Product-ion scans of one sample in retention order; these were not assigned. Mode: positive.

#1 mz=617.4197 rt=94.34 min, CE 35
262.101 7
311.223 7
355.338 9
363.124 6
373.238 9
381.787 7
395.345 7
411.417 7
427.273 9
431.421 19
519.318 6
525.355 8
547.362 6
557.363 7
559.502 19
571.103 6
581.364 19
599.436 100

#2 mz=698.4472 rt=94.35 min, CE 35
351.660 5
445.240 7
465.136 5
484.472 5
501.517 19
502.427 74
517.171 5
567.652 6
569.159 7
625.196 6
628.302 6
639.407 5
646.370 100
663.505 13
664.236 19
667.458 6
680.541 11
681.366 14

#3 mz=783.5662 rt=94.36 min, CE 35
301.157 23
309.335 31
327.080 17
377.987 23
422.204 29
503.305 94
504.437 100
518.170 20
521.103 80
522.412 49
567.244 18
582.366 19
587.376 20
600.425 23
649.698 32
679.583 22
748.661 35
766.826 36

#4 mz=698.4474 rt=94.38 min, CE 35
293.356 4
308.677 5
336.314 6
377.464 5
413.406 5
483.094 7
484.586 11
501.486 20
502.367 100
627.213 5
641.495 6
645.730 18
646.546 53
663.885 22
664.487 8
667.199 4
680.609 5
681.605 12

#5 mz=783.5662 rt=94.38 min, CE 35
313.367 51
405.277 45
409.224 54
504.725 71
505.521 32
537.600 33
559.112 31
565.380 30
587.139 62
600.857 40
605.491 38
623.330 100
633.873 34
669.799 31
681.307 46
723.560 34
749.069 31
767.955 46

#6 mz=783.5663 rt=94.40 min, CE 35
297.369 15
307.135 18
327.329 24
335.372 20
428.068 23
503.105 100
504.423 23
521.114 66
522.352 29
526.436 21
652.331 46
688.670 15
720.355 35
723.927 18
730.403 24
738.223 18
742.012 22
766.304 76

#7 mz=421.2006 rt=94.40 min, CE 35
163.021 10
177.024 16
187.028 9
201.049 15
217.090 9
219.101 13
229.090 8
233.129 15
245.099 59
247.171 28
261.041 12
299.162 22
317.211 10
319.273 13
335.137 7
337.195 21
393.373 10
403.221 100

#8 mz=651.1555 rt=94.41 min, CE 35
271.089 100
433.065 5
519.096 60
565.107 7

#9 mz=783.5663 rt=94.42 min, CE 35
273.337 33
353.405 26
355.174 26
375.047 26
522.129 74
523.407 46
567.128 27
605.369 50
623.508 76
633.271 29
655.372 37
681.351 25
683.610 52
721.159 29
725.551 100
741.138 37
767.108 25
767.872 29

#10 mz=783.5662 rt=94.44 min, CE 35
279.129 23
394.442 29
503.402 53
504.543 100
509.324 23
521.297 58
522.439 67
593.366 14
610.872 15
612.220 17
620.555 21
640.379 52
670.715 15
696.241 29
715.074 27
724.552 14
725.584 18
766.463 20

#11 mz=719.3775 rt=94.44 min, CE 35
245.001 14
269.091 16
279.073 10
371.237 10
408.237 8
445.046 10
469.223 32
475.427 75
491.305 13
507.181 100
547.439 10
562.443 17
585.639 9
591.489 15
645.177 9
672.502 11
700.384 34
701.425 59

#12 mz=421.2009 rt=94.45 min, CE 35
163.035 11
176.961 20
187.112 9
201.073 16
217.141 8
219.099 15
229.157 13
233.096 18
244.964 58
247.227 25
261.044 15
299.057 33
319.288 16
337.248 20
385.289 8
393.341 11
402.731 9
403.373 100

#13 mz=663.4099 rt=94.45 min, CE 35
333.272 27
359.283 7
471.195 22
487.374 8
501.402 27
503.486 20
519.459 12
529.584 7
531.258 10
559.451 9
585.266 7
601.686 7
602.817 9
607.283 29
609.349 9
627.389 21
631.331 8
645.386 100

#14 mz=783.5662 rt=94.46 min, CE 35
369.215 15
421.759 18
425.222 19
485.254 16
493.223 21
504.110 15
505.482 40
536.813 36
545.208 16
563.360 16
595.654 27
601.361 31
610.702 15
623.394 58
713.715 21
723.385 27
725.439 25
767.142 100

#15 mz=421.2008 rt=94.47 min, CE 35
163.046 11
176.991 18
187.100 10
201.059 15
217.173 10
219.160 16
229.158 9
233.147 15
245.050 62
247.143 22
261.087 14
299.120 26
319.258 12
337.101 20
375.316 7
385.225 7
393.355 10
403.272 100

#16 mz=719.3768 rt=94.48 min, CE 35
245.152 35
345.127 14
469.237 24
475.366 100
487.237 14
507.218 56
539.311 15
544.063 17
551.222 14
588.477 18
603.545 16
631.443 16
655.528 14
659.525 14
691.132 28
696.562 13
700.362 25
701.560 51

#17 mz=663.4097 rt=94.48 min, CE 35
212.861 7
287.204 11
333.238 26
339.176 8
395.259 7
413.330 6
415.029 7
471.387 8
487.487 13
501.399 43
503.430 35
507.497 7
553.471 7
603.354 11
607.405 14
627.436 22
628.464 7
645.428 100

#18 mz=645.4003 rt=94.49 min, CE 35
269.163 13
277.124 6
323.227 8
339.308 8
341.242 15
359.274 10
377.329 5
395.262 10
415.170 9
433.340 24
499.069 6
501.343 10
569.411 6
571.402 8
591.346 5
609.426 31
626.616 7
627.417 100

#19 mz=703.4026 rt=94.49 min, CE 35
453.275 28
491.263 100

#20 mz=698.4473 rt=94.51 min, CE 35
307.296 4
483.402 7
501.362 100
627.290 3
645.322 41
663.274 11

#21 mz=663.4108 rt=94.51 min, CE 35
248.968 8
267.091 11
333.200 18
341.373 12
445.449 7
471.125 13
487.232 13
501.471 47
503.355 12
519.352 10
551.488 7
571.548 9
573.156 7
603.398 18
607.384 13
609.628 15
627.395 22
645.387 100

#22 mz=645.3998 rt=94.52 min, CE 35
269.181 11
277.188 8
305.229 7
307.178 6
323.239 14
339.290 10
341.307 17
359.284 13
377.257 6
395.179 10
397.285 5
415.337 14
433.317 20
501.444 6
571.367 6
609.290 30
613.259 7
627.295 100

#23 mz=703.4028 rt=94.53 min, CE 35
453.272 28
491.269 100

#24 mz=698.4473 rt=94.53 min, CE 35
309.043 9
407.263 6
409.267 5
431.090 7
485.426 16
501.489 28
502.373 17
503.385 100
599.100 6
618.481 5
629.680 8
641.829 7
645.655 10
647.496 91
665.475 9
668.317 10
682.431 28
683.454 5

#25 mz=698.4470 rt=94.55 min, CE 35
307.232 3
409.467 3
483.485 7
501.325 100
627.417 4
645.290 50
662.714 3
663.392 14

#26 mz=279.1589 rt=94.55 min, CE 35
148.954 76
204.141 18
204.871 100
221.009 6
223.005 7
236.155 3
261.101 13
264.133 4

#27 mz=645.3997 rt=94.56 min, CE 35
267.253 6
269.208 13
305.229 6
323.352 10
339.319 8
341.187 13
359.265 13
377.144 8
395.110 13
415.288 12
433.223 26
499.389 6
553.410 6
571.287 6
585.418 5
591.430 8
609.422 34
627.335 100

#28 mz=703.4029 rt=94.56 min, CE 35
453.259 26
491.321 100

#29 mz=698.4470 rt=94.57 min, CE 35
255.298 6
398.115 6
438.311 7
498.384 6
501.428 26
502.466 73
503.417 76
569.407 6
587.789 7
598.356 8
612.447 6
640.605 7
646.234 17
647.429 100
665.374 24
681.435 6
682.201 8
683.075 24

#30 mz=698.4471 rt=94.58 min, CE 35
307.163 3
483.402 7
501.375 100
627.432 3
645.394 47
663.354 11

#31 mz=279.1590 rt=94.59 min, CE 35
137.076 3
149.049 65
194.962 4
203.150 4
204.924 100
219.080 4
221.101 10
223.144 6
234.970 4
236.066 3
237.265 6
250.193 5
251.154 4
261.287 16

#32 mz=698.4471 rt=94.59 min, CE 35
251.200 10
270.136 16
400.295 10
438.248 10
466.833 11
483.412 18
501.556 11
502.727 59
503.517 83
594.825 14
611.419 10
639.548 13
640.555 13
647.365 100
657.107 13
665.255 56
682.575 54
683.390 10

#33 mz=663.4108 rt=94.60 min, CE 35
267.130 14
308.209 7
311.322 15
318.237 8
333.224 8
421.282 21
449.287 28
467.105 10
502.117 43
503.284 10
520.493 10
568.436 11
590.446 10
607.996 14
610.591 10
628.382 31
645.329 15
646.447 100

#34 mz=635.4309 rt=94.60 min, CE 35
270.987 11
277.059 14
309.293 35
393.324 10
503.009 12
505.475 15
517.382 9
531.142 10
547.420 26
567.522 9
575.422 42
577.444 9
599.455 25
603.317 25
607.424 12
612.585 12
617.474 100
618.321 23

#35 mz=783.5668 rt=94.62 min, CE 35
337.148 15
369.367 9
383.443 11
395.198 20
405.802 12
503.289 100
521.306 72
551.366 15
607.280 11
617.329 11
621.633 12
641.254 16
709.408 15
719.330 19
720.126 18
737.219 16
748.194 10
765.082 49

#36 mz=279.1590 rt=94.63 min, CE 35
122.952 3
148.937 46
186.992 3
204.054 9
204.827 100
221.258 4
222.983 5
234.963 6
236.225 4
251.268 4
261.181 8
264.253 3

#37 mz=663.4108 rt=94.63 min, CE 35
212.908 6
267.263 7
333.166 10
360.426 7
364.804 8
449.261 27
501.489 7
502.558 20
504.540 9
536.350 6
603.858 11
607.084 11
610.544 11
627.398 7
628.375 35
629.310 8
646.242 100
647.221 8

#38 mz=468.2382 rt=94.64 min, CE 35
155.094 33
202.992 54
215.002 19
229.174 17
263.212 19
268.317 23
271.025 56
282.913 54
294.277 21
327.811 17
363.230 22
404.688 31
422.381 36
425.431 17
440.082 52
450.344 100
451.246 19
458.751 35

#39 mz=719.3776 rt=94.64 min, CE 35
249.030 6
253.925 5
337.063 5
372.246 8
381.236 12
433.449 5
469.252 28
470.181 9
475.435 16
507.237 100
508.158 27
558.403 7
571.111 7
597.810 6
660.463 10
661.568 10
701.420 19
702.538 7

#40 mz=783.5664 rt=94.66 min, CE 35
325.272 12
393.153 9
427.152 11
465.237 9
487.389 10
491.477 13
493.157 11
503.416 100
513.372 16
521.244 60
593.555 11
599.386 18
617.214 10
620.867 9
621.618 10
624.973 10
711.690 11
765.088 19

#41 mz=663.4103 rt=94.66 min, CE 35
267.230 8
270.187 11
302.362 8
323.366 9
412.053 15
420.990 13
444.766 8
449.227 25
467.206 16
501.893 12
502.560 40
518.631 8
519.474 10
520.545 10
608.386 14
628.542 24
646.241 100
647.278 12

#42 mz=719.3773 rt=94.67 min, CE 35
339.315 6
360.657 7
382.198 6
469.394 19
470.371 13
476.788 8
491.242 12
507.218 100
508.255 16
525.821 5
529.344 5
613.803 5
659.666 6
666.244 6
689.561 7
701.341 8
702.272 9
702.936 6

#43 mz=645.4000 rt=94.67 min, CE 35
208.922 6
323.289 8
341.264 9
342.232 12
359.181 7
360.337 6
398.402 8
415.388 9
416.380 13
433.230 8
434.372 21
502.475 11
542.393 7
572.373 9
582.473 8
592.338 7
610.472 43
628.271 100

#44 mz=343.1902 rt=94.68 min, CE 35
191.026 100
324.374 12
325.207 16

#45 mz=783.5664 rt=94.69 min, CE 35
237.060 8
311.267 8
314.209 5
503.292 100
521.376 61
569.391 6
579.374 6
591.315 5
593.199 20
599.657 10
620.252 8
651.398 5
665.983 6
723.397 8
739.474 11
747.762 12
764.891 8
765.494 25

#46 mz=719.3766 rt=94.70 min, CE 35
305.235 9
469.315 52
470.293 20
475.465 23
491.394 8
507.257 100
508.190 34
514.515 12
515.168 7
533.290 9
546.648 6
579.125 8
601.354 8
603.180 11
612.493 7
653.214 6
657.740 7
701.810 30

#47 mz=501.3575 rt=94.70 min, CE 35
159.105 10
183.077 8
195.119 31
198.989 9
215.247 9
269.286 9
289.254 8
311.286 7
353.309 8
391.410 31
403.418 14
409.297 87
417.486 9
427.385 36
445.381 17
447.368 9
465.268 13
483.484 100

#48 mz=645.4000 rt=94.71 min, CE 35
269.227 12
270.155 14
324.330 10
341.401 14
342.274 20
359.339 7
360.212 9
395.282 7
396.326 9
416.343 18
433.149 17
434.376 31
536.280 9
592.351 10
598.390 9
610.327 48
627.821 12
628.440 100

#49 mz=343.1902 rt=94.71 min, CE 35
190.998 100
314.333 12
325.286 25

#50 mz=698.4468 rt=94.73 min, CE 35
307.351 11
381.310 9
392.221 11
393.374 7
484.521 12
501.425 83
502.548 100
520.475 16
555.386 8
567.534 8
610.375 9
611.472 11
646.236 82
655.182 13
663.667 31
664.452 26
680.554 14
681.350 17

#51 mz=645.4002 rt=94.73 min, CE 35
267.146 7
269.284 11
270.288 11
305.211 6
342.342 9
360.401 14
395.213 8
396.267 11
415.497 10
416.377 14
433.413 11
434.297 21
502.358 10
542.431 6
570.313 7
609.371 8
610.467 54
628.421 100

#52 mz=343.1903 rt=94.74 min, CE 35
191.037 100
314.327 4
324.330 9
325.270 15

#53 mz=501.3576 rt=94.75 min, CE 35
159.102 8
195.143 35
197.069 7
215.245 11
251.216 8
253.144 15
269.287 11
289.278 8
295.171 8
313.276 6
389.371 10
391.282 27
403.490 10
409.352 100
427.488 21
445.401 17
465.402 10
483.362 86

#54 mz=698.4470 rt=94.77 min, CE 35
268.286 6
415.286 5
447.507 6
484.302 10
501.753 29
502.481 100
520.232 8
537.048 9
605.589 5
610.394 6
628.304 10
629.942 13
639.339 7
645.636 23
646.505 62
653.200 6
663.999 21
681.109 11

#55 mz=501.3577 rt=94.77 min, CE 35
149.121 8
159.070 10
177.176 10
195.160 34
251.202 9
253.174 10
269.207 10
289.218 11
325.264 9
389.285 8
391.381 48
403.309 12
409.386 100
427.368 34
445.436 19
447.387 12
465.461 16
483.380 96

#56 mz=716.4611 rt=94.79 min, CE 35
292.092 31
304.162 26
339.325 26
346.958 21
404.288 22
426.465 35
427.687 45
430.355 55
491.225 36
545.788 21
565.315 32
576.581 23
642.451 21
654.654 21
657.732 24
681.499 27
698.327 41
699.161 100

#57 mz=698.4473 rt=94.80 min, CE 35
363.115 4
387.952 4
446.318 4
453.302 4
465.548 4
473.656 4
484.562 7
501.544 35
502.494 100
514.442 7
581.556 4
610.445 8
628.356 4
645.779 17
646.430 68
663.618 16
664.370 13
681.347 19

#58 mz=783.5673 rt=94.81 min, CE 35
309.341 26
354.198 56
367.136 28
374.393 28
503.429 100
504.554 27
521.315 80
600.263 33
603.433 24
621.375 35
622.557 57
680.381 36
698.255 68
713.494 26
721.795 63
726.609 31
741.773 25
767.126 36

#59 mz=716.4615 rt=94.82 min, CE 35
282.748 26
355.230 58
377.362 30
384.257 23
468.197 22
474.289 21
519.430 26
547.356 21
586.584 59
600.427 22
612.332 30
627.564 36
658.512 27
673.843 22
697.396 46
698.189 100
699.237 40
700.609 49

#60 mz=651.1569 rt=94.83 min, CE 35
271.056 100
433.055 4
475.085 4
519.102 63
565.056 7

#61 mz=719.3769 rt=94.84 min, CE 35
245.186 9
294.317 5
338.853 5
369.190 9
407.654 8
469.242 42
474.088 8
495.272 5
507.313 100
573.530 6
576.685 6
585.335 9
659.318 10
665.384 5
682.491 10
683.472 6
700.813 12
701.645 9

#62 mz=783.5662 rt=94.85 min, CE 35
307.308 36
312.123 28
325.267 26
433.473 26
443.187 27
503.426 71
504.474 99
521.569 100
522.442 84
600.558 27
677.215 27
680.592 43
709.562 45
721.345 90
730.049 30
738.681 24
740.632 64
766.134 27

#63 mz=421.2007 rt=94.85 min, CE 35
163.017 9
177.102 15
187.099 13
200.963 10
217.059 13
219.230 9
233.093 12
235.112 8
245.090 47
247.158 14
261.046 10
299.035 15
319.115 13
329.228 10
337.197 43
363.149 11
393.262 8
403.208 100

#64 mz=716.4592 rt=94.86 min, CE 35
353.327 43
429.147 22
443.063 22
513.260 28
519.161 25
535.303 61
550.274 23
558.011 19
568.432 26
617.205 28
623.265 23
637.367 27
641.559 28
669.359 19
671.444 19
674.467 19
698.640 100
699.565 72

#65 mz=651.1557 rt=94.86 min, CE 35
271.078 100
433.068 4
475.097 4
519.074 64
565.009 5

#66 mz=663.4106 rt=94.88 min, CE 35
267.204 18
269.202 10
307.212 10
309.241 8
341.318 10
359.296 7
411.332 6
413.424 7
415.242 7
433.202 5
451.249 6
501.492 59
519.288 15
529.475 7
591.514 6
609.313 13
627.411 31
645.360 100

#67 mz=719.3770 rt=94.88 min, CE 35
339.228 4
356.433 5
371.662 6
373.198 4
469.244 32
487.288 4
488.162 5
507.314 100
520.592 4
551.043 5
568.760 4
584.491 7
603.619 4
631.065 4
659.511 7
700.603 19
701.530 15
709.520 4

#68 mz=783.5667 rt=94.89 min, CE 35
265.233 28
489.150 23
503.416 80
504.454 100
521.259 83
522.566 80
571.875 23
600.060 24
600.680 35
603.744 38
652.600 25
701.536 26
721.260 49
738.402 45
740.203 25
756.586 27
766.017 23
766.745 62

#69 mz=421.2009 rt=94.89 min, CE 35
162.999 12
177.145 11
187.061 16
201.086 13
217.188 11
219.050 8
233.054 10
235.039 13
245.128 44
247.086 19
261.118 9
299.112 18
319.104 23
329.277 8
337.193 62
363.222 19
393.341 9
403.243 100

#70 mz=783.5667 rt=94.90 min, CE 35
368.887 26
455.383 29
485.207 28
486.964 60
555.261 28
577.017 51
591.606 27
595.418 27
623.211 79
625.345 26
643.294 49
682.690 50
697.369 38
711.476 45
737.279 48
739.597 100
762.125 27
767.184 86

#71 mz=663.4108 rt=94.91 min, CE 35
215.188 5
267.092 12
269.192 15
307.275 10
309.209 7
339.159 6
341.319 10
411.210 8
413.276 9
433.258 9
483.491 5
499.291 6
501.405 55
519.379 15
529.373 10
609.556 15
627.305 31
645.331 100

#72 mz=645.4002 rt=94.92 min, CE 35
213.197 8
269.223 27
305.206 12
307.294 10
323.311 18
339.312 14
341.229 26
359.283 24
377.312 12
395.349 17
397.367 10
415.305 27
433.354 51
501.488 11
571.356 11
591.447 13
609.363 64
627.426 100

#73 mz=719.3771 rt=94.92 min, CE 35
349.393 4
387.282 5
396.694 4
469.276 27
481.985 5
484.535 3
507.205 100
535.356 4
543.574 4
545.620 6
584.449 5
589.050 4
629.287 3
645.172 3
658.711 9
697.782 4
700.483 6
701.359 11

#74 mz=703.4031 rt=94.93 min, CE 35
453.254 26
491.252 100

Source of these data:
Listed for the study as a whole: Petroselinum crispum, blank sample
Instrument: LTQ-FT (Thermo Fisher Scientific)
This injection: cultivar: Paramount; organism: Petroselinum crispum; tissue: shoot; treatment: greenhouse grown, 15N labeled
Study: LC-MS analysis of parsley
Accession: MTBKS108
